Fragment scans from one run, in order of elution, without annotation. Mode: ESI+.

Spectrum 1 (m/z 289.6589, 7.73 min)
240.098 100
184.074 90
270.962 64
97.102 58
165.032 54
256.006 53
104.109 47
131.000 45
281.149 36
190.074 35
151.110 34
188.028 31
234.916 31
95.088 29
116.070 29
193.965 29
141.907 28
156.073 28

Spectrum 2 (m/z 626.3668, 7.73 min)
626.368 100
286.069 70
292.298 36
534.318 29
542.326 21
155.009 20
220.032 14
608.362 12
590.343 11
268.055 11
188.093 11
543.329 10
310.314 9
623.291 8
152.066 8
535.326 7
140.070 7
184.069 7

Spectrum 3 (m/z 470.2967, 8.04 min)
155.010 100
229.046 45
173.019 34
98.984 28
470.294 16
395.255 9
297.276 9
97.101 7
156.011 5
83.087 4
327.289 4
85.101 3
221.223 3
239.237 3
468.304 3
95.087 2
111.118 2

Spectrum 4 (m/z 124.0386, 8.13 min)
124.039 100
84.950 4

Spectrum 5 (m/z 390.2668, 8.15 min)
126.021 100
167.055 29
135.116 25
146.174 23
355.278 22
225.030 22
345.258 17
97.105 16
128.028 16
377.654 15
228.244 14
314.153 14
105.067 14
153.125 14
227.018 14
275.906 14
81.050 13
331.303 13

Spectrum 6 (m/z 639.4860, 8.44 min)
639.486 100
357.231 92
339.220 90
375.239 39
321.208 24
358.234 20
340.224 14
322.213 7
341.213 6
376.243 5
359.229 5
637.438 3
204.085 3
357.184 3
337.233 3
313.264 3
623.409 3
92.881 2

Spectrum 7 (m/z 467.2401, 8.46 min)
467.239 100
339.219 7
98.982 6
283.175 5
155.009 5
149.097 4
294.319 4
447.337 4
357.226 4
320.672 3
465.308 3
425.283 3
448.357 3
465.214 3
451.350 3
305.217 3
119.081 2
161.134 2

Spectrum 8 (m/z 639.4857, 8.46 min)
639.485 100
357.229 94
339.219 84
375.241 27
340.222 24
358.230 22
321.210 16
307.070 7
376.249 6
341.229 6
313.273 5
337.237 4
359.241 3
636.526 3
637.373 3
322.210 2
636.360 2
361.222 2

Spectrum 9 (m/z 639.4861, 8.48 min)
339.218 100
639.487 94
357.230 82
375.240 26
321.206 23
340.225 13
358.232 9
322.215 7
313.267 6
376.245 4
637.362 3
637.477 3
359.239 3
223.168 3
636.418 3
637.433 2
636.451 2
379.233 2

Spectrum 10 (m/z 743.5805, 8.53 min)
443.311 100
444.314 33
323.254 26
321.240 13
461.323 11
324.257 6
445.316 4
462.326 4
743.577 2

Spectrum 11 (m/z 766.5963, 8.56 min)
466.328 100
294.314 24
467.331 23
468.344 9
312.322 9
448.317 6
295.319 4
392.289 3

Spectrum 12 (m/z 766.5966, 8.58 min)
466.328 100
467.332 24
294.316 16
468.340 10
312.327 7
448.317 7
295.316 6
425.297 3
449.315 3
443.314 3
423.282 2
313.326 2
198.049 2
392.278 2

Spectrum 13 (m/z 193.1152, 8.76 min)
131.006 100
193.112 79
135.046 65
170.959 52
149.007 44
184.113 44
167.014 32
97.104 31

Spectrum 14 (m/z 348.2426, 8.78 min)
348.243 100
311.189 29
329.195 27
301.179 11
346.253 11
121.033 10
131.002 10
240.163 10
230.136 9
107.083 9
149.007 9
327.223 9
93.069 8
258.113 8
81.074 8
137.123 8
336.653 8
247.128 7

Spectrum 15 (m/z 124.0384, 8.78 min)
124.038 100
84.966 11

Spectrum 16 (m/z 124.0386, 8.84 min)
124.039 100
116.971 5

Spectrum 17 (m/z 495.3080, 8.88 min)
492.341 100
341.306 73
495.312 68
155.008 58
229.044 56
493.350 43
477.292 41
109.105 35
136.072 33
320.332 33
184.073 25
98.984 24
338.338 22
395.234 21
90.068 20
418.318 20
476.353 19
195.916 18

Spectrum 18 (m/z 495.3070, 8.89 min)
341.304 100
492.345 100
320.330 72
155.006 46
493.355 44
184.070 43
98.984 40
477.287 30
341.255 21
477.393 20
421.274 20
342.305 19
418.316 19
95.083 18
273.224 18
229.044 16
474.332 16
493.267 16

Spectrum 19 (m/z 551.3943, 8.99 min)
374.257 100
313.272 88
145.085 77
374.760 46
519.302 28
551.389 18
549.369 17
314.275 15
243.142 13
337.201 13
175.148 10
387.325 10
219.182 9
393.236 9
375.274 8
167.023 8
373.252 8
513.370 8

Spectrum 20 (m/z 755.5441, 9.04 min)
401.266 100
377.263 25
402.265 20
378.273 8
398.261 6
398.762 3
575.891 3
184.073 3
403.276 3
733.509 2
575.392 2
386.268 2
737.488 2
149.010 2
752.533 2

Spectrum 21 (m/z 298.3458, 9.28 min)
256.262 100
298.347 36
257.264 14
85.101 11
265.176 11
263.236 8
269.161 7
211.980 7
237.213 5
238.215 5
243.133 5
93.069 5
105.069 5
225.065 5
171.031 4
283.257 4
247.990 4
258.263 4

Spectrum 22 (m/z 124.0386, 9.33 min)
124.039 100
124.087 73
123.054 12
123.089 7
123.076 3

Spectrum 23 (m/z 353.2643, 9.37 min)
353.259 100
351.254 21
350.981 21
215.139 18
323.208 16
315.159 16
113.025 15
295.133 15
149.110 14
217.080 13
225.181 12
335.708 12
137.131 12
314.202 12
334.282 12
213.018 12
289.149 12
149.010 11

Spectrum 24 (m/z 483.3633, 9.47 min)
483.363 100
481.367 42
115.036 6
481.294 5
155.009 3
413.313 3
225.073 3
138.066 2
202.104 2
313.251 2
447.335 2
480.279 2
480.395 2
360.971 2
350.253 2
176.076 2
399.290 2
191.076 2

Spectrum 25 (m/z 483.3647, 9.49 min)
483.365 100
481.366 47
350.257 7
481.268 5
183.042 3
197.071 3
355.263 3
189.170 2
447.332 2
465.272 2
109.100 2
129.091 2
115.034 2
310.310 2
206.118 2
281.113 2
285.078 2
447.285 2

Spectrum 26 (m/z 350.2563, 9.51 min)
350.260 100
313.269 25
331.217 19
130.999 14
223.047 14
313.198 12
314.274 11
332.288 10
239.236 9
95.088 9
231.143 8
331.279 8
295.192 5
85.103 5
121.030 5
149.007 4
240.236 4
191.108 4

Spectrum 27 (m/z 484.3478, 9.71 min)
481.366 100
482.368 53
291.234 19
262.148 18
189.124 15
121.101 14
191.104 13
117.058 13
405.234 12
310.270 11
469.309 11
106.069 11
292.198 11
321.271 11
465.352 11
187.041 11
359.175 11
160.079 10

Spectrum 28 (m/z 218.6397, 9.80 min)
207.129 100
149.011 84
131.004 71
216.137 34
167.020 20
208.133 14
205.194 13
83.087 12
217.085 11
81.065 10
111.119 10
74.971 8
84.092 8
165.167 8
200.077 8
97.102 8
171.016 8
98.973 7

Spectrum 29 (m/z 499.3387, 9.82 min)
499.338 100
140.066 21
497.269 8
496.413 6
283.172 5
496.331 4
497.366 4
497.346 4
481.329 3
497.301 3
413.215 3
309.308 3
302.224 2
114.089 2
239.185 2
414.228 2
441.210 2
165.126 2

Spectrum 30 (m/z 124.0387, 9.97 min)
124.086 100
124.039 65
123.091 13
123.054 11

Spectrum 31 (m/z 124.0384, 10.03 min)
124.039 100
124.086 54
123.091 17
124.014 9
124.114 8
123.054 5

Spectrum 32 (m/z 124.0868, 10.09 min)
124.086 100
80.053 6

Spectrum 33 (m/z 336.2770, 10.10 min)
336.281 100
224.157 28
178.131 16
334.269 16
317.221 14
187.139 13
197.146 11
131.002 10
229.030 10
233.078 10
118.076 9
281.139 9
246.028 9
318.287 9
85.101 9
278.149 9
299.218 8
93.023 8

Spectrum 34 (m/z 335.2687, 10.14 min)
335.271 100
93.057 21
195.130 19
186.125 19
130.999 16
204.128 16
299.241 14
91.060 13
161.120 12
205.154 10
322.756 10
149.012 10
169.154 9
179.882 9
253.156 9
257.968 9
172.128 9
298.166 9

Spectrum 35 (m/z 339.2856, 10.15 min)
339.284 100
337.273 31
320.757 14
329.770 14
214.123 12
320.273 10
305.250 9
163.081 8
279.177 7
337.176 7
145.100 7
81.073 7
186.124 7
86.105 6
282.171 6
293.104 6
154.981 6
190.012 6

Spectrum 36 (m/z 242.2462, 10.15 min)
242.243 100
198.145 11
190.139 10
232.142 9
220.134 8
204.133 6
215.036 5
199.892 3

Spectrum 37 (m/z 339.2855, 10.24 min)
339.285 100
337.269 25

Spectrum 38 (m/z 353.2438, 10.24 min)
353.243 100
351.287 43
351.229 4
310.277 4
253.086 2
336.721 2
187.172 2
264.234 2
313.180 2
331.221 2
337.373 2
239.064 2
298.106 2
90.056 2
197.131 1
314.290 1
341.379 1
91.052 1

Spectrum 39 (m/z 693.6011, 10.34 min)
351.286 100
365.302 40
352.289 21
363.286 13
366.305 5
364.288 4
351.234 3
353.296 2

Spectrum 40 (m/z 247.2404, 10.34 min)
247.244 100
121.097 29
95.087 19
124.085 17
190.117 14
211.141 14
94.074 13
135.113 12
193.130 12
81.069 10
192.181 10
197.108 9
204.083 9
142.087 8
160.006 8
151.147 8
163.149 7
123.110 6

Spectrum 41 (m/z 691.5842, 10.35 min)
351.286 100
365.301 23
352.289 20
363.285 18
364.293 6
366.304 4
353.291 3

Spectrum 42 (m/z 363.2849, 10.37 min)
363.285 100
361.276 5
341.781 2
180.126 2
89.061 2
169.030 2
361.309 2
241.112 2
205.019 1
241.140 1
185.002 1
189.162 1
114.984 1
181.051 1
287.268 1
361.768 1
223.027 1
133.090 1

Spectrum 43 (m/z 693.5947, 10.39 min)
351.285 100
365.301 31
352.289 25
363.286 20
353.289 5
366.305 4
691.505 3
381.296 3
364.292 2

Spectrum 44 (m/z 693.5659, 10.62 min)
693.564 100
691.499 6
381.298 4
690.488 3
691.379 2
362.307 2
691.561 2
382.302 1
353.265 1
363.287 1
413.284 1
690.420 1
691.428 1
319.228 1
332.298 1
383.320 1
614.448 1
321.150 1

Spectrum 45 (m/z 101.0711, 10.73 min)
101.070 100
98.006 11

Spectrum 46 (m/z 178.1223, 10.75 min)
178.119 100
119.047 23
137.110 8
135.032 5

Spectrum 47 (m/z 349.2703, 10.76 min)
349.269 100
347.219 8
149.137 6
347.258 6
284.174 5
97.100 5
207.208 5
347.186 5
320.694 4
324.916 4
309.858 4
223.135 4
287.088 4
115.076 4
256.257 4
279.229 3
184.071 3
207.168 3

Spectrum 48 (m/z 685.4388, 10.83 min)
685.435 100
187.143 13
612.020 13
215.141 11
284.134 11
611.684 10
86.098 7
611.349 7
683.399 7
285.108 6
313.273 6
438.836 5
159.088 5
371.128 5
613.017 5
613.360 5
678.848 5
682.715 5

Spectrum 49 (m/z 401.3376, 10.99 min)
157.096 100
399.315 85
135.120 82
147.118 80
365.195 80
371.710 80
83.082 77
136.075 77
189.165 77
181.122 75
183.123 75
211.139 75
134.002 72
175.148 72
356.112 67
80.949 65
149.106 65
212.137 65

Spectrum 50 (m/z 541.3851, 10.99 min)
541.383 100
539.370 23
503.398 10
539.278 8
538.377 7
382.258 6
447.153 6
461.337 6
502.454 6
539.320 6
524.885 5
527.415 5
538.439 5
163.145 5
227.188 5
121.100 5
127.042 5
175.095 5

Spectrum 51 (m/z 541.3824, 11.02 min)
541.385 100
539.366 23
179.141 5
538.358 5
106.069 4
276.213 4
523.377 4
539.309 4
521.358 4
539.476 3
262.148 3
283.272 3
538.389 3
133.087 3
498.734 3
125.128 3
300.278 3
101.066 3

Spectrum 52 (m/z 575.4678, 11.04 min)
575.475 100
573.435 83
559.471 82
558.453 81
561.484 78
352.249 65
555.435 65
277.212 58
573.351 57
81.071 49
573.398 49
297.243 44
557.461 44
405.371 42
257.224 41
572.397 40
278.214 37
335.174 35

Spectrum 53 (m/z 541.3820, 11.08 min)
541.387 100
539.330 10
539.277 7
201.083 6
373.301 6
321.225 6
525.391 5
223.171 5
282.280 5
366.287 5
288.168 4
173.132 4
524.387 4
290.181 4
319.238 4
518.752 4
351.284 4
480.766 4

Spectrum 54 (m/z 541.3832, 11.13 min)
541.386 100
373.300 14
539.369 13
539.324 10
81.073 9
374.293 9
373.794 8
191.104 7
205.039 7
290.183 7
163.073 5
223.227 5
255.236 5
416.269 5
493.293 5
539.425 5
166.979 5
219.053 5

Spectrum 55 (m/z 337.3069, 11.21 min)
337.307 100
298.305 35
299.308 17
210.141 14
210.877 12
335.308 12
275.278 8
318.285 7
221.144 7
335.181 7
97.064 6
206.000 6
291.269 6
335.156 6
161.130 6
317.293 6
188.982 6
137.111 5

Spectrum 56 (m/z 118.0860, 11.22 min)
118.086 100
115.527 9

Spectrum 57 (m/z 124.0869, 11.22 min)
124.087 100
82.963 4

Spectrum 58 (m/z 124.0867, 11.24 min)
124.087 100
124.038 86
123.971 4
124.119 2
123.090 2

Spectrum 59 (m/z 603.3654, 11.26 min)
603.367 100
600.461 17
601.446 10
601.487 8
601.395 5
95.087 5
585.407 4
587.519 4
173.135 4
107.084 4
441.401 3
583.439 3
279.237 3
81.069 3
372.236 3
331.136 3
131.071 3
263.202 3

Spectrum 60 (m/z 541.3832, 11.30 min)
541.384 100
539.371 14
538.324 8
539.325 7
499.409 7
262.157 5
525.383 5
521.423 5
538.372 5
171.124 4
277.224 4
395.186 4
335.297 3
168.107 3
538.449 3
182.124 3
242.174 3
86.096 3

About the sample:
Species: Mus musculus
MS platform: maXis
Preparation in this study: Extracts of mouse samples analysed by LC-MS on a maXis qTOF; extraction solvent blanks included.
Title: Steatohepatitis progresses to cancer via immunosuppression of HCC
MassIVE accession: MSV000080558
